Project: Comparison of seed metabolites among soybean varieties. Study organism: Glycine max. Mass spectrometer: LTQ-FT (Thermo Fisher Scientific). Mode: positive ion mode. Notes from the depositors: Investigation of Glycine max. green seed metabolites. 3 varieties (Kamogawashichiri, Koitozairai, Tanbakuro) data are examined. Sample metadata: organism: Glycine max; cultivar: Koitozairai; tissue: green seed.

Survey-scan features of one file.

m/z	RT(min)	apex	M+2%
267.236	33.67	2.2e3	-
378.016	33.67	2.1e3	-
376.048	33.67	2.0e3	-
1039.218	33.67	1.8e3	-
743.459	33.67	1.5e3	-
266.226	33.67	1.4e3	-
1040.106	33.72	5.7e3	-
567.404	33.72	4.3e3	-
1040.948	33.72	2.6e3	-
1039.878	33.72	2.6e3	-
520.008	33.72	2.6e3	-
519.778	33.72	2.4e3	-
520.234	33.72	2.3e3	-
519.788	33.72	2.1e3	-
1039.845	33.72	2.0e3	-
1494.529	33.72	1.8e3	-
519.741	33.72	1.7e3	-
1039.817	33.72	1.6e3	-
519.710	33.72	1.5e3	-
764.209	33.72	1.5e3	-
519.717	33.72	1.5e3	-
249.206	33.76	5.9e3	-
1039.248	33.76	2.8e3	-
1039.280	33.76	2.5e3	-
519.748	33.76	2.5e3	-
519.724	33.76	2.2e3	-
731.472	33.76	2.0e3	-
189.015	33.76	1.1e3	-
519.766	33.81	4.0e3	-
1040.135	33.81	3.8e3	-
893.467	33.81	3.5e3	-
893.437	33.81	2.6e3	-
1185.604	33.81	2.3e3	-
266.236	33.81	1.2e3	-
266.233	33.85	5.8e3	-
1039.377	33.85	5.7e3	-
520.259	33.85	4.4e3	-
893.520	33.85	4.3e3	-
1039.343	33.85	4.1e3	-
379.038	33.85	3.8e3	-
1039.316	33.85	3.7e3	-
1039.706	33.85	2.9e3	-
519.732	33.85	2.9e3	-
1040.171	33.85	2.8e3	-
1040.981	33.85	2.6e3	-
520.267	33.85	2.5e3	-
519.780	33.85	2.3e3	-
1041.640	33.85	1.9e3	-
266.228	33.85	1.6e3	-
1102.784	33.85	1.4e3	-
520.017	33.85	1.3e3	-
519.982	33.85	1.3e3	-
380.026	33.85	1.2e3	-
519.700	33.85	1.1e3	-
1048.063	33.89	3.0e3	-
1046.555	33.89	2.3e3	-
1042.054	33.89	2.3e3	-
1039.771	33.89	1.9e3	-
1041.674	33.89	1.7e3	-
519.973	33.89	1.1e3	-
1042.450	33.89	1.1e3	-
1102.646	33.94	1.3e3	-
810.897	33.98	9.3e2	-
1102.582	33.98	8.6e2	-
1087.571	34.03	5.9e3	-
810.828	34.03	1.2e3	-
625.276	34.08	5.6e3	-
609.295	34.08	3.6e3	-
378.016	34.08	2.4e3	-
376.019	34.08	2.1e3	-
611.287	34.08	1.5e3	-
1119.779	34.08	1.5e3	-
559.353	34.08	1.0e3	-
609.243	34.08	9.7e2	-
1140.657	34.12	5.3e3	-
1069.559	34.12	5.1e3	-
810.872	34.12	1.9e3	-
1125.682	34.12	1.5e3	-
714.438	34.12	1.3e3	-
810.392	34.16	1.8e3	-
1121.735	34.16	1.5e3	-
715.590	34.16	1.3e3	-
1009.501	34.20	3.6e3	-
235.186	34.20	1.3e3	-
1118.848	34.20	1.2e3	-
235.187	34.20	9.0e2	-
1139.654	34.25	6.7e3	-
551.352	34.25	1.7e3	-
714.530	34.25	1.5e3	-
609.229	34.25	1.4e3	-
811.375	34.25	1.3e3	-
610.260	34.25	1.2e3	-
714.457	34.25	1.2e3	-
382.029	34.25	1.1e3	-
1101.828	34.25	9.6e2	-
379.038	34.29	3.5e3	-
540.613	34.29	3.1e3	-
810.850	34.29	1.2e3	-
1118.598	34.29	1.0e3	-
714.519	34.33	4.8e3	-
235.173	34.33	1.9e3	-
470.358	34.33	1.7e3	-
1123.711	34.33	1.4e3	-
1119.641	34.33	1.3e3	-
380.026	34.33	1.3e3	-
910.518	34.38	7.0e3	-
893.467	34.38	6.8e3	-
743.438	34.38	6.3e3	-
446.739	34.38	2.0e3	-
761.471	34.38	2.0e3	-
1102.535	34.38	1.4e3	-
1139.615	34.38	1.3e3	-
910.551	34.38	9.2e2	-
625.250	34.38	8.3e2	-
715.510	34.43	4.9e3	-
515.322	34.43	2.8e3	-
894.523	34.43	2.8e3	-
810.349	34.43	1.7e3	-
376.053	34.43	1.4e3	-
811.443	34.43	1.4e3	-
1104.708	34.43	1.3e3	-
595.288	34.47	6.7e3	-
677.375	34.47	6.1e3	-
469.354	34.47	3.3e3	-
612.314	34.47	2.3e3	-
577.278	34.47	2.0e3	-
1119.816	34.47	1.4e3	-
1124.681	34.51	4.2e3	-
1118.689	34.51	4.1e3	-
1132.742	34.51	3.5e3	-
236.184	34.51	2.7e3	-
810.461	34.51	2.0e3	-
551.854	34.51	1.8e3	-
786.601	34.51	1.6e3	-
304.641	34.51	1.6e3	-
746.506	34.51	1.6e3	-
188.017	34.51	1.4e3	-
687.496	34.51	1.3e3	-
810.326	34.51	1.2e3	-
378.016	34.55	2.5e3	-
609.268	34.55	2.2e3	-
541.282	34.55	1.6e3	-
625.291	34.55	9.0e2	-
378.038	34.59	3.6e3	-
307.832	34.62	6.0e3	-
308.001	34.62	1.1e3	-
188.017	34.62	9.5e2	-
923.769	34.66	2.8e3	-
230.871	34.66	2.0e3	-
266.234	34.66	2.0e3	-
923.119	34.66	1.7e3	-
235.169	34.66	8.8e2	-
307.838	34.69	6.7e3	-
1384.748	34.69	6.0e3	-
461.724	34.69	5.8e3	-
924.618	34.69	5.7e3	-
923.662	34.69	5.2e3	-
923.281	34.69	5.0e3	-
307.825	34.69	5.0e3	-
307.822	34.69	4.2e3	-
923.687	34.69	4.0e3	-
461.704	34.69	3.2e3	-
923.201	34.69	3.0e3	-
924.312	34.69	2.9e3	-
230.874	34.69	2.7e3	-
308.156	34.69	2.3e3	-
1102.620	34.69	2.3e3	-
539.622	34.69	2.2e3	-
307.829	34.69	1.9e3	-
230.872	34.69	1.9e3	-
923.144	34.69	1.9e3	-
230.866	34.69	1.8e3	-
923.882	34.69	1.7e3	-
1101.801	34.69	1.6e3	-
925.652	34.69	1.5e3	-
924.774	34.69	1.4e3	-
924.717	34.69	1.4e3	-
924.031	34.69	1.2e3	-
230.880	34.69	1.1e3	-
461.731	34.72	6.3e3	-
461.709	34.72	5.2e3	-
461.773	34.72	5.0e3	-
230.875	34.72	2.3e3	-
307.813	34.72	1.9e3	-
307.816	34.72	1.8e3	-
307.810	34.72	1.6e3	-
924.753	34.72	1.6e3	-
230.869	34.72	1.6e3	-
923.852	34.72	1.5e3	-
1385.118	34.72	1.5e3	-
923.911	34.72	1.5e3	-
923.252	34.75	4.6e3	-
308.169	34.75	3.7e3	-
923.716	34.75	2.5e3	-
923.798	34.75	2.5e3	-
307.842	34.75	2.3e3	-
376.032	34.75	2.1e3	-
923.174	34.75	2.0e3	-
924.117	34.75	1.8e3	-
923.823	34.75	1.4e3	-
461.691	34.75	1.4e3	-
923.094	34.75	1.2e3	-
461.676	34.75	1.1e3	-
382.030	34.78	1.8e3	-
756.554	34.78	1.5e3	-
376.009	34.78	1.2e3	-
924.210	34.78	1.1e3	-
1119.557	34.78	1.0e3	-
378.016	34.81	2.5e3	-
376.019	34.85	2.4e3	-
1039.439	34.88	1.1e3	-
198.185	34.92	1.1e3	-
1039.475	34.96	1.4e3	-
188.017	34.96	1.2e3	-
1139.611	34.96	1.2e3	-
1140.657	35.00	5.0e3	-
540.612	35.00	3.0e3	-
1146.755	35.00	2.1e3	-
609.265	35.00	2.1e3	-
551.853	35.00	1.7e3	-
380.027	35.00	1.0e3	-
714.478	35.04	3.9e3	-
476.261	35.04	1.5e3	-
1123.734	35.04	1.0e3	-
610.259	35.04	9.2e2	-
378.016	35.08	2.3e3	-
1125.684	35.08	1.6e3	-
1123.555	35.08	9.1e2	-
971.522	35.12	5.0e3	-
378.038	35.12	3.2e3	-
304.634	35.12	1.6e3	-
559.354	35.12	1.2e3	-
1118.690	35.17	3.9e3	-
469.354	35.17	3.2e3	-
1141.660	35.17	2.3e3	-
714.458	35.17	1.3e3	-
357.267	35.17	1.1e3	-
541.282	35.17	1.1e3	-
714.573	35.21	3.4e3	-
1133.744	35.21	3.2e3	-
235.177	35.21	2.8e3	-
376.019	35.21	2.4e3	-
1069.558	35.21	2.0e3	-
1123.710	35.21	1.9e3	-
810.963	35.21	1.7e3	-
1119.817	35.21	1.5e3	-
1101.827	35.21	1.1e3	-
714.519	35.25	5.2e3	-
714.585	35.25	2.3e3	-
810.828	35.25	1.4e3	-
1123.594	35.25	9.6e2	-
236.184	35.32	2.7e3	-
609.267	35.32	2.3e3	-
910.550	35.36	1.5e3	-
235.187	35.36	9.4e2	-
269.812	35.40	2.4e3	-
359.746	35.40	2.2e3	-
539.623	35.40	2.1e3	-
893.236	35.40	2.1e3	-
715.537	35.40	2.1e3	-
297.830	35.40	1.9e3	-
446.775	35.40	1.7e3	-
304.640	35.40	1.5e3	-
893.692	35.40	1.1e3	-
446.760	35.43	5.8e3	-
446.990	35.43	4.5e3	-
743.438	35.43	4.3e3	-
446.713	35.43	4.3e3	-
761.449	35.43	3.4e3	-
567.405	35.43	3.0e3	-
1348.748	35.43	2.9e3	-
446.755	35.43	2.9e3	-
297.832	35.43	2.8e3	-
446.983	35.43	2.7e3	-
297.822	35.43	2.6e3	-
297.837	35.43	2.4e3	-
446.767	35.43	2.3e3	-
269.815	35.43	2.1e3	-
297.819	35.43	1.7e3	-
778.538	35.43	1.6e3	-
297.835	35.43	1.6e3	-
380.022	35.43	1.5e3	-
1340.354	35.43	1.5e3	-
297.839	35.43	1.3e3	-
446.965	35.43	1.1e3	-
188.016	35.43	1.0e3	-
1102.834	35.43	1.0e3	-
894.078	35.47	3.0e3	-
446.720	35.47	2.7e3	-
446.707	35.47	2.5e3	-
893.643	35.47	2.3e3	-
893.257	35.47	2.2e3	-
910.575	35.47	2.1e3	-
446.996	35.47	1.8e3	-
893.284	35.47	1.7e3	-
297.828	35.47	1.5e3	-
893.211	35.47	1.4e3	-
894.664	35.47	1.1e3	-
377.041	35.51	3.0e3	-
910.492	35.51	1.9e3	-
1118.600	35.51	1.5e3	-
1102.619	35.51	1.5e3	-
894.288	35.51	1.4e3	-
379.038	35.54	3.8e3	-
810.898	35.54	1.2e3	-
910.461	35.54	1.1e3	-
357.266	35.54	9.0e2	-
541.281	35.58	2.4e3	-
1123.555	35.62	9.1e2	-
1009.503	35.66	5.3e3	-
609.267	35.66	2.2e3	-
715.591	35.66	1.3e3	-
610.309	35.66	8.9e2	-
1118.774	35.71	2.9e3	-
958.520	35.71	1.6e3	-
1101.792	35.71	1.6e3	-
716.559	35.75	4.6e3	-
378.016	35.75	2.8e3	-
1123.734	35.75	1.7e3	-
610.259	35.75	1.3e3	-
1124.513	35.75	8.5e2	-
540.612	35.79	3.3e3	-
551.410	35.79	2.7e3	-
714.585	35.79	2.1e3	-
1119.630	35.79	1.2e3	-
811.373	35.79	1.1e3	-
376.019	35.83	2.3e3	-
552.413	35.83	2.0e3	-
745.452	35.83	1.6e3	-
1008.488	35.83	1.5e3	-
1102.536	35.83	1.3e3	-
188.017	35.83	1.1e3	-
810.828	35.83	1.1e3	-
405.197	35.83	9.1e2	-
810.891	35.87	1.5e3	-
696.384	35.87	1.2e3	-
1119.602	35.87	8.5e2	-
661.380	35.91	3.2e3	-
1023.554	35.91	3.2e3	-
1118.640	35.91	2.2e3	-
877.496	35.91	1.9e3	-
715.491	35.91	1.8e3	-
810.350	35.91	1.1e3	-
1102.641	35.95	1.6e3	-
470.357	35.95	1.2e3	-
380.011	35.95	9.6e2	-
897.526	36.07	3.1e3	-
449.253	36.07	2.9e3	-
449.246	36.07	2.5e3	-
1057.541	36.07	1.8e3	-
308.001	36.07	1.3e3	-
1132.702	36.07	1.2e3	-
449.289	36.07	1.1e3	-
609.395	36.07	9.3e2	-
466.293	36.11	6.4e3	-
551.352	36.11	2.3e3	-
449.239	36.11	2.3e3	-
810.942	36.11	2.0e3	-
1162.768	36.11	1.8e3	-
810.327	36.11	1.6e3	-
224.630	36.11	1.5e3	-
1162.811	36.15	1.7e3	-
466.263	36.15	1.1e3	-
746.462	36.15	8.8e2	-
608.393	36.20	2.3e3	-
449.282	36.24	1.2e3	-
1147.763	36.24	1.1e3	-
1139.744	36.24	9.7e2	-
907.506	36.28	2.9e3	-
449.276	36.28	1.8e3	-
378.050	36.28	1.3e3	-
357.268	36.28	1.2e3	-
1118.552	36.28	1.2e3	-
1035.053	36.28	1.1e3	-
236.185	36.32	1.2e3	-
716.546	36.32	1.0e3	-
466.278	36.32	9.3e2	-
1119.642	36.36	1.6e3	-
714.606	36.36	1.2e3	-
1124.739	36.36	1.2e3	-
610.268	36.36	9.7e2	-
1123.760	36.36	9.2e2	-
449.272	36.40	3.1e3	-
762.529	36.40	2.6e3	-
1124.713	36.40	1.6e3	-
1132.837	36.40	8.7e2	-
198.185	36.40	8.1e2	-
941.513	36.44	2.6e3	-
378.016	36.44	2.2e3	-
1119.782	36.44	1.8e3	-
715.488	36.44	1.8e3	-
739.533	36.44	1.1e3	-
236.179	36.44	9.7e2	-
380.027	36.44	9.5e2	-
379.030	36.44	9.1e2	-
376.053	36.44	8.9e2	-
391.287	36.48	1.3e3	-
709.501	36.48	9.3e2	-
611.287	36.52	1.3e3	-
610.233	36.52	9.0e2	-
